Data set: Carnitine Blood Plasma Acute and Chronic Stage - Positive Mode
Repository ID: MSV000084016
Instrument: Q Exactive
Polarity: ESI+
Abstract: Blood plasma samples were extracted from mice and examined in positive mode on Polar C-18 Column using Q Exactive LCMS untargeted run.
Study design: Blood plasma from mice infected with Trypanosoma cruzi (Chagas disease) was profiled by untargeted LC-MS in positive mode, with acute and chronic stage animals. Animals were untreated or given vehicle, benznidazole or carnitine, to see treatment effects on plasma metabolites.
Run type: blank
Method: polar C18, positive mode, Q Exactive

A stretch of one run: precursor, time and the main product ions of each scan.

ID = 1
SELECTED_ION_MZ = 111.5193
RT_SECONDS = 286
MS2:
57.9355 3%
78.9993 3%
88.0047 100%
89.0024 52%
97.0099 52%
98.0076 28%
106.0150 3%
$$$$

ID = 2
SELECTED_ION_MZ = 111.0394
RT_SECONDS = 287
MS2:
57.9355 2%
78.9994 3%
88.0047 100%
97.0099 60%
106.0151 3%
$$$$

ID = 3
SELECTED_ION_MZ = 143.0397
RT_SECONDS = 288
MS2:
55.0549 3%
59.9308 11%
60.9583 3%
60.9871 4%
69.0340 3%
78.9976 13%
83.0497 3%
97.0079 34%
97.0649 4%
100.9570 4%
102.0130 11%
116.9516 3%
118.9675 50%
119.9678 12%
119.9760 3%
120.0237 100%
125.0229 7%
127.9677 3%
138.0340 23%
$$$$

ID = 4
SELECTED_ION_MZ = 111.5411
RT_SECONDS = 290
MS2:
57.9356 4%
78.9996 3%
79.9972 4%
88.0047 100%
89.0024 94%
97.0099 61%
98.0076 58%
106.0151 3%
107.0131 3%
$$$$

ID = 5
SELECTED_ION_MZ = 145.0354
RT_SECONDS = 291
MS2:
60.9872 3%
62.9298 7%
78.9976 5%
97.0080 11%
103.9559 2%
104.0089 4%
121.9664 19%
122.0194 100%
140.0298 4%
145.0353 12%
$$$$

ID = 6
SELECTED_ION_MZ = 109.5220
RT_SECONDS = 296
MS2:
65.9930 3%
67.0548 3%
71.9407 6%
72.9377 3%
74.9981 9%
77.9992 13%
84.0034 4%
86.0069 4%
87.0044 100%
89.0085 4%
90.9480 3%
96.0097 14%
98.0140 20%
$$$$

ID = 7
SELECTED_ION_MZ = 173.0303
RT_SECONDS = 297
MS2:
71.9299 4%
72.9376 5%
80.9931 4%
89.9402 6%
90.9408 3%
90.9481 4%
97.0080 3%
99.0036 30%
104.0089 5%
107.9508 8%
108.9512 3%
122.0194 100%
125.9610 5%
130.9665 9%
131.9686 9%
132.0036 37%
145.0352 11%
148.9770 9%
149.9607 2%
149.9796 10%
150.0141 97%
173.0300 16%
$$$$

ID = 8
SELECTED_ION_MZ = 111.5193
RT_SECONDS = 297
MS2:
78.9994 4%
88.0047 100%
89.0024 53%
97.0099 53%
98.0076 29%
106.0151 2%
$$$$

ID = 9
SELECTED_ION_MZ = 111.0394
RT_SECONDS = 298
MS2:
78.9992 4%
88.0047 100%
97.0099 53%
106.0154 4%
$$$$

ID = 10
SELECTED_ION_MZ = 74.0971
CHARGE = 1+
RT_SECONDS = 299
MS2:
56.0502 15%
57.0342 7%
57.0706 6%
74.0970 100%
$$$$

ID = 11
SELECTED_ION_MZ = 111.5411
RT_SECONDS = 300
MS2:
57.9356 2%
78.9995 4%
79.9972 3%
88.0047 100%
89.0024 95%
97.0099 59%
98.0076 54%
100.0135 3%
106.0152 3%
107.0130 3%
$$$$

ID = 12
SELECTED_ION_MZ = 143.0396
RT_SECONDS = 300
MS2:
59.9309 11%
60.9312 3%
60.9387 4%
60.9584 3%
60.9871 5%
69.0340 3%
78.9976 15%
83.0495 4%
97.0080 38%
97.0648 4%
97.0765 3%
100.9572 10%
102.0133 18%
116.9519 9%
117.9597 3%
118.9675 78%
119.9676 17%
120.0238 100%
125.0236 5%
127.9677 5%
138.0342 24%
$$$$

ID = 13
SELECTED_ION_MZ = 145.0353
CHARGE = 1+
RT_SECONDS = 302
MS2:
60.9872 4%
62.9297 10%
78.9975 7%
97.0079 12%
103.9557 4%
104.0089 4%
121.9662 25%
122.0193 100%
140.0298 4%
145.0352 13%
$$$$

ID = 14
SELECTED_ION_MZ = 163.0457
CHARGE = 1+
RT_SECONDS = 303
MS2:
80.9305 5%
80.9455 14%
84.9601 4%
98.9558 5%
105.0338 3%
116.9663 22%
117.0697 2%
121.9569 8%
122.0191 7%
138.0342 7%
139.9821 41%
140.0298 100%
163.0458 54%
$$$$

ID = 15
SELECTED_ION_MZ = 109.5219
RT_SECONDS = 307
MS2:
65.9930 4%
67.0549 3%
71.9407 8%
72.9377 3%
74.9982 10%
77.9991 13%
84.0033 3%
86.0068 3%
87.0044 100%
89.0087 3%
90.9480 4%
96.0097 13%
98.0139 23%
$$$$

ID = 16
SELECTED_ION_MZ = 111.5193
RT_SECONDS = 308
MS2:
57.9355 2%
78.9993 4%
79.9969 2%
88.0047 100%
89.0023 52%
97.0099 54%
98.0076 33%
106.0153 3%
107.0129 2%
$$$$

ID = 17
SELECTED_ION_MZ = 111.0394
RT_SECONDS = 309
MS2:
78.9993 4%
88.0047 100%
97.0099 58%
106.0151 3%
$$$$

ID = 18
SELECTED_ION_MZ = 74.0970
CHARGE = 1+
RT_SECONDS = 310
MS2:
56.0502 15%
57.0342 7%
57.0705 6%
74.0969 100%
$$$$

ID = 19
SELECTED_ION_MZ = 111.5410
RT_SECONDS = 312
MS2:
57.9355 3%
78.9993 4%
79.9971 4%
88.0047 89%
89.0023 100%
97.0099 48%
98.0075 54%
100.0138 3%
107.0128 3%
$$$$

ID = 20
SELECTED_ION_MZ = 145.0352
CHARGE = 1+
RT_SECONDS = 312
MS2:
60.9872 4%
62.9297 12%
78.9976 7%
97.0080 12%
103.9558 5%
104.0089 4%
121.9663 30%
122.0193 100%
140.0296 4%
145.0352 16%
$$$$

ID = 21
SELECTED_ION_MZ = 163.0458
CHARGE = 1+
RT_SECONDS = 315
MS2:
80.9306 5%
80.9456 12%
84.9602 5%
98.9558 4%
105.0338 2%
116.9663 19%
121.9570 9%
122.0192 6%
138.0339 6%
139.9821 41%
140.0298 100%
163.0459 53%
$$$$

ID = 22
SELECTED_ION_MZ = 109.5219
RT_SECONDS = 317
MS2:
65.9930 3%
67.0548 4%
71.9408 5%
72.9378 3%
74.9982 13%
77.9992 13%
84.0035 3%
86.0066 3%
87.0045 100%
89.0088 4%
90.9480 3%
96.0097 13%
98.0140 21%
$$$$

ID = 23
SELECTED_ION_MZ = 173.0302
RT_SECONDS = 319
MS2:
71.9299 3%
72.9377 5%
80.9932 4%
89.9403 7%
90.9410 3%
90.9479 4%
97.0080 3%
99.0036 31%
104.0088 5%
107.9507 8%
108.9514 4%
122.0194 100%
125.9611 6%
126.9614 2%
130.9664 10%
131.9679 9%
132.0036 44%
145.0352 12%
148.9769 10%
149.9789 12%
150.0141 99%
173.0300 19%
$$$$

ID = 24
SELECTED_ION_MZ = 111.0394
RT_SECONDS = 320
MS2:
78.9992 4%
88.0047 100%
97.0099 59%
106.0152 3%
$$$$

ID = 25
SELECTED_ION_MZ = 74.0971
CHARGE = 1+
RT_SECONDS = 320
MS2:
56.0502 14%
57.0342 6%
57.0706 6%
74.0970 100%
$$$$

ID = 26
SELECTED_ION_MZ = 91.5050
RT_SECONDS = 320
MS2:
51.9009 47%
65.0392 100%
73.0846 47%
$$$$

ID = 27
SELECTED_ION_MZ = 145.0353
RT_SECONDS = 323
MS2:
60.9871 4%
62.9297 15%
78.9976 6%
97.0079 13%
103.9559 5%
104.0088 4%
121.9663 36%
122.0193 100%
140.0297 5%
145.0352 16%
$$$$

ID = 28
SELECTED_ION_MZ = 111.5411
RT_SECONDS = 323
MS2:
57.9355 3%
78.9993 4%
79.9972 3%
88.0047 100%
89.0024 90%
97.0099 56%
98.0076 54%
100.0134 3%
106.0151 3%
107.0129 2%
$$$$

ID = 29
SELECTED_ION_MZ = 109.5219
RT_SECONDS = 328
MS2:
65.9929 3%
67.0549 3%
71.9408 4%
72.9377 4%
74.9981 12%
77.9992 12%
84.0036 3%
86.0068 4%
87.0044 100%
90.9482 3%
96.0097 15%
98.0139 21%
$$$$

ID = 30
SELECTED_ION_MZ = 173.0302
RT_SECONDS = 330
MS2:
71.9298 3%
72.9376 6%
80.9931 3%
89.9403 7%
90.9410 3%
90.9480 4%
97.0079 4%
99.0036 30%
104.0089 6%
107.9507 9%
108.9512 3%
113.9638 2%
122.0193 100%
125.9610 6%
130.9664 10%
131.9681 10%
132.0036 40%
145.0352 11%
148.9769 10%
149.9794 13%
150.0141 99%
173.0300 19%
$$$$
